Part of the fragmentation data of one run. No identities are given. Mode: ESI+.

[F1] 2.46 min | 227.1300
abundant | 114.0661
less abundant | 169.0954 209.1116
low abundance | 191.2314 210.2196

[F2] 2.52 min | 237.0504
abundant | 205.0753
less abundant | 118.9691
low abundance | 163.1770 173.0898 179.0888 201.2072 220.1824

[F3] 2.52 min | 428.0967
abundant | 315.0538
less abundant | 346.1296 411.2927
low abundance | 237.0717 295.1937 368.1873 393.1824

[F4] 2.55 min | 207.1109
abundant | 207.1108
less abundant | 165.1657 189.1245
low abundance | 107.0544 116.8454 121.1291 131.1691 133.1039 135.0210 143.0815 151.1202 161.1444 163.0647 177.2270 178.8404

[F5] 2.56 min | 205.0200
abundant | 131.0830 172.1372 173.1232 188.1162
less abundant | 146.9529 149.1538 160.1834 187.1551
low abundance | 97.1088 121.1435 130.0762 145.0544 160.9368 170.0108

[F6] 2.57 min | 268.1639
abundant | 193.1379
less abundant | 186.9769 251.0660

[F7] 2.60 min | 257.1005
abundant | 155.0649 159.0871
less abundant | 111.0224 125.0434 131.1723 175.0772 193.1551 197.1954 224.1512 225.1407 239.1588 240.2102
low abundance | 83.0797 139.0640 153.1552 171.1171 199.1650 201.1933 213.1046 214.2230 215.2170 221.1400 229.2099

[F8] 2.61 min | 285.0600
abundant | 104.9924 225.0365

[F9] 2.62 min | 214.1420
abundant | 171.1143
less abundant | 150.1185 196.1367 197.0995
low abundance | 151.0645 154.0832 168.1293 182.2143 195.2334

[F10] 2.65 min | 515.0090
abundant | 104.9924 186.9959 268.9993

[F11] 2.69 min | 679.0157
abundant | 186.9957 268.9990
less abundant | 104.9922

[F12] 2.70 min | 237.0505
abundant | 205.1875 219.2003
less abundant | 118.9630
low abundance | 173.0364 175.1524 177.1995 179.1716 191.2313 220.1483

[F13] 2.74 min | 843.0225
abundant | 678.9065 760.9672
less abundant | 514.9278
low abundance | 596.9027

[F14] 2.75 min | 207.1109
abundant | 165.0948 189.2312
less abundant | 89.0788 123.1098 131.1588 135.0222 147.0603 149.1496 164.1970 175.0820 179.2326 190.1103
low abundance | 117.0688 143.1227 145.1504 150.0965

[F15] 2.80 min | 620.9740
abundant | 456.9083 538.8892

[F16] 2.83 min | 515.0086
abundant | 186.9957 268.9990
less abundant | 104.9923
low abundance | 128.9539

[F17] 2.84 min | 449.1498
abundant | 337.0245 393.0872
less abundant | 449.1472
low abundance | 260.9929

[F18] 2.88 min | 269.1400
abundant | 187.0059 251.1179
less abundant | 123.1354 209.0441 233.1966 252.1998
low abundance | 155.0673 194.1497 195.1778 211.1670 223.1278 237.1761

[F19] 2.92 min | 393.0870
abundant | 337.0290
low abundance | 375.2178

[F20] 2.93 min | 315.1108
abundant | 187.1119 241.0977 243.0636 255.1137 283.0107 283.1083
less abundant | 118.9863 183.0636 219.0401 254.2123 255.1598 269.1906 297.1823
low abundance | 101.8823 153.0732 203.0727 213.2309 233.1795 268.8138 270.1250

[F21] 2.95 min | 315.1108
abundant | 283.0912 297.1479
less abundant | 187.2080 209.1441 243.1986 254.2278 255.1199 269.2419 279.2319 298.1561
low abundance | 125.1162 168.9195 181.0680 183.0718 227.2281 256.1724 257.1795 272.1877 273.1591 280.1321 287.3586

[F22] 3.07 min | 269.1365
abundant | 251.1601 252.1622
less abundant | 123.0430 181.0938 209.1866 223.0695 233.2500
low abundance | 165.1489 193.1285 197.1583 205.1757 211.1316 234.1641 237.1982 239.1956 241.0853

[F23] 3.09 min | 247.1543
abundant | 113.1389 131.0503 189.1339 219.1707 229.1559
less abundant | 123.1566 124.1502 187.2212 203.1972 205.2288 211.2682 215.1437
low abundance | 121.1476 126.9697 137.1707 139.1163 145.0939 161.1733 175.1303 177.2166 183.0393 185.1773

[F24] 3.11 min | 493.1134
abundant | 435.2799 474.3229 475.2376
less abundant | 379.2350 408.2259 419.2270 432.2528 433.1849 448.3339 449.1975 457.2777 458.2398 476.2745
low abundance | 278.2548 285.2604 292.3563 307.0479 309.2797 319.2280 321.1978 333.0978 343.1513 363.2664 371.2463 405.1949 434.0588 447.2979 465.0297

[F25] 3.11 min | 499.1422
abundant | 443.0796
less abundant | 189.0316 198.9928 213.0085 245.0945 387.0169 499.1420
low abundance | 331.0867

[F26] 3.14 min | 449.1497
abundant | 337.0244 393.0871
less abundant | 449.1479
low abundance | 260.9929

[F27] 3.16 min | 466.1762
abundant | 393.0866
less abundant | 95.0849 99.0430 170.1161 261.2213 337.0268
low abundance | 121.0988 126.0684 326.1549 361.7039 406.1902 432.2751

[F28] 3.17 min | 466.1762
abundant | 449.1660
less abundant | 448.4184
low abundance | 447.3650

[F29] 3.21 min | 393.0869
abundant | 337.0045
less abundant | 333.1176 375.0968 376.1270
low abundance | 335.2225 361.2716

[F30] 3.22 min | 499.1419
abundant | 443.0795
less abundant | 189.0316 198.9926 245.0944 387.0168 499.1419

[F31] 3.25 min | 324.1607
abundant | 291.1284 324.1609
less abundant | 232.1134 259.1018 260.1082 263.1332 292.1343 294.1502
low abundance | 99.0441 208.1277 217.1028 231.1068 233.1227 251.1259

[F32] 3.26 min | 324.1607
abundant | 306.2166 324.1651
less abundant | 291.1292 307.1602
low abundance | 236.1965 263.2076 264.1667 265.2111 266.2640 278.3194 279.2339 288.1207 289.2613 292.1607 294.2037 305.3331

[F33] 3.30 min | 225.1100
abundant | 55.0204 153.1031 207.1251
less abundant | 97.1096 99.0966 109.1446 125.1128 137.0895 155.0928 165.1324 179.2197 183.1549 193.2246 208.1700
low abundance | 111.0777 123.1087 135.1534 143.1833 151.0366 166.1438 167.1535 169.1857 175.2240 190.2404 197.2173

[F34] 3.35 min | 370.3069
abundant | 334.2352
less abundant | 183.1494 225.1118 275.2013 292.2267 293.2113 310.2377 352.2607
low abundance | 156.1011 210.0812 212.1395 291.2440 332.2204

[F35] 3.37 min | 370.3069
abundant | 310.2573 334.2952 352.2484 353.1624
less abundant | 292.2594 311.0363 312.3254 335.2587
low abundance | 183.1512 209.1547 213.1004 225.0843 289.1460 293.2041 294.2623 313.2586 324.3239 325.2229 338.2336

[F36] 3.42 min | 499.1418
abundant | 245.0944 443.0796
less abundant | 189.0316 198.9927 387.0168 499.1422

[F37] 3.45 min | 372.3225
abundant | 334.2360 336.2512
less abundant | 115.0938 128.9538 186.0578 198.9933 262.1836 270.1335 287.7496 309.7427
low abundance | 136.9901 199.0976 284.7513

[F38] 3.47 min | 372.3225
abundant | 336.2094 354.1900 355.1719
less abundant | 287.0384 295.2197 296.2161 312.2401 313.1927 334.2558 337.2320
low abundance | 186.1215 269.2536 309.1805 311.2915 319.2510 326.3406 327.2105 329.1882 340.2525 355.9156

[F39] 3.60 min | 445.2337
abundant | 271.2061
less abundant | 189.0315 253.1954
low abundance | 121.1006 181.0847 197.0791 200.9885 215.0035 238.8168 253.1431 313.1630 341.0191 389.0144 409.2796

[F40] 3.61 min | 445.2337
abundant | 271.2931 427.2931 428.3596
less abundant | 253.2581 295.1934 313.1624 355.2281 385.1666 399.2876 409.4686 429.2077 436.9086
low abundance | 189.1524 223.2613 315.2487 329.2623 333.3064 357.2174 363.0947 387.3449 389.1183 401.0563 410.3983 413.4044 415.2084 426.3206

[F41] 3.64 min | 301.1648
abundant | 283.1160 284.1855
less abundant | 169.0831 197.1671 203.2120 213.1400 215.1331 227.1594 240.2928 241.1261 243.1977 245.1418 255.0508 257.0674 259.2928 273.2610
low abundance | 113.1254 122.9589 161.1366 173.1193 209.1926 219.1462 223.1214

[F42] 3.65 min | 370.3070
abundant | 334.2358
low abundance | 194.1159 210.0815 332.2221

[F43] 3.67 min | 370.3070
abundant | 334.2641 352.1802 353.1570
less abundant | 310.1892 311.0779 312.3315 313.1845 325.2280 335.2133
low abundance | 181.1257 197.1891 210.0794 222.1353 238.2383 241.0069 247.2361 280.3514 291.1915 292.2760 293.1899 296.3051 297.2740 307.2596 324.3175 326.6555 338.2600 340.8949 342.2949

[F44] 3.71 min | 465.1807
abundant | 387.1357 409.1074 433.1055

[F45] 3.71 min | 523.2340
abundant | 203.0581 210.1110 320.2536 336.2527 387.1986 433.1498 465.1780
less abundant | 98.8578 105.1401 123.0517 230.9230 282.3131 284.8600 375.0083 396.2275 409.2043 471.6617

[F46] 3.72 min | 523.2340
abundant | 465.1741
less abundant | 435.2171 447.3514 463.1029 504.6635 505.3049 506.2036
low abundance | 337.2462 393.1502 403.2596 421.1304 424.9943 461.2437 464.3151 467.0667 477.4114 479.0985 491.3055

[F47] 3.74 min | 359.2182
abundant | 359.2178
less abundant | 99.9132 123.0800 127.1199 155.9374 177.8651 255.2722 270.3004 340.2219 340.9942 356.2154

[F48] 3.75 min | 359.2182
abundant | 341.2184 342.1339
less abundant | 255.1663 271.0396 278.2438 296.2364 299.1512 301.2231 303.1084 313.2132 314.2263 323.1949 324.1963 327.1584 340.2661 356.1969
low abundance | 123.0851 136.9217 167.1781 197.1404 215.0841 229.0256 239.1871 243.1004 248.9946 299.9650 315.1045 343.4267

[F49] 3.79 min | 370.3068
abundant | 334.2501 352.2172 353.2811
less abundant | 182.1871 210.0928 310.1943 311.2137 312.2247 335.0663
low abundance | 255.1230 259.3180 294.3098 314.2348 316.1722 323.9749 325.1255 327.0778 328.2505 338.3343

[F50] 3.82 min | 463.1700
abundant | 407.1025 463.1654
less abundant | 275.0084 351.0397

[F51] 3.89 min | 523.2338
abundant | 465.1862
less abundant | 463.2388 505.1727
low abundance | 435.2488 447.4065 506.2681

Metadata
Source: Homo sapiens
Instrument: LTQ Velos ETD
Clinical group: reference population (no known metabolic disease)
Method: lipidomics LC-MS/MS positive mode
Material: cerebrospinal fluid
Project: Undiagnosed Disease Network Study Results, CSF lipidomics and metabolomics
